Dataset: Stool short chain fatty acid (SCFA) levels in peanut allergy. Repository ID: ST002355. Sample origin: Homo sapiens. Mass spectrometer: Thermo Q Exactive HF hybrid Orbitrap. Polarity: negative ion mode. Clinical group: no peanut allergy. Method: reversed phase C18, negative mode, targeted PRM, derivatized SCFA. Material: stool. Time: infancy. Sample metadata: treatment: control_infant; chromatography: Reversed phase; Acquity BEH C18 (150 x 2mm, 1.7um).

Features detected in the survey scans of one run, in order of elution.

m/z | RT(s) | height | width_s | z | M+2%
165.0187 | 241 | 2.3e4 | 100 | - | -
195.0021 | 241 | 1.7e4 | 53 | - | -
318.0929 | 241 | 9.6e3 | 3 | - | -
247.8905 | 242 | 8.4e3 | 4 | - | -
253.0933 | 242 | 8.2e3 | 4 | - | -
222.9112 | 242 | 5.8e3 | 2 | - | -
348.8598 | 243 | 1.9e4 | 12 | - | -
443.8666 | 243 | 7.0e3 | 2 | - | -
358.8420 | 243 | 1.3e4 | 10 | - | -
340.8551 | 243 | 9.6e3 | 4 | - | -
253.8271 | 243 | 9.5e3 | 4 | - | -
233.9360 | 243 | 8.6e3 | 3 | - | -
247.8851 | 243 | 8.4e3 | 4 | - | -
210.9403 | 243 | 6.6e3 | 3 | - | -
294.8311 | 244 | 1.3e4 | 10 | - | -
197.9399 | 244 | 1.1e4 | 35 | - | -
185.8779 | 244 | 9.3e3 | 8 | - | -
406.8474 | 244 | 9.0e3 | 3 | - | -
281.9146 | 244 | 1.4e4 | 8 | - | -
388.8011 | 244 | 1.3e4 | 7 | - | -
193.9261 | 244 | 1.3e4 | 3 | - | -
280.8254 | 244 | 1.2e4 | 8 | - | -
186.8923 | 245 | 1.3e4 | 15 | - | -
264.9098 | 245 | 1.2e4 | 16 | - | -
161.8492 | 245 | 1.8e4 | 22 | - | -
249.0632 | 245 | 1.7e4 | 5 | - | -
258.8571 | 245 | 1.5e4 | 7 | - | -
222.9031 | 245 | 7.7e3 | 3 | - | -
330.8998 | 245 | 1.8e4 | 22 | - | -
206.8430 | 245 | 1.2e4 | 17 | - | -
266.8732 | 245 | 9.7e3 | 18 | - | -
325.8447 | 245 | 9.2e3 | 4 | - | -
218.8659 | 245 | 8.9e3 | 2 | - | -
182.9882 | 245 | 7.6e3 | 1 | - | -
235.8618 | 245 | 2.0e4 | 5 | - | -
194.9055 | 245 | 1.9e4 | 8 | - | -
240.0628 | 245 | 1.7e4 | 5 | - | -
416.8476 | 245 | 1.0e4 | 11 | - | -
308.8906 | 245 | 1.0e4 | 11 | - | -
172.0974 | 245 | 9.7e3 | 6 | - | -
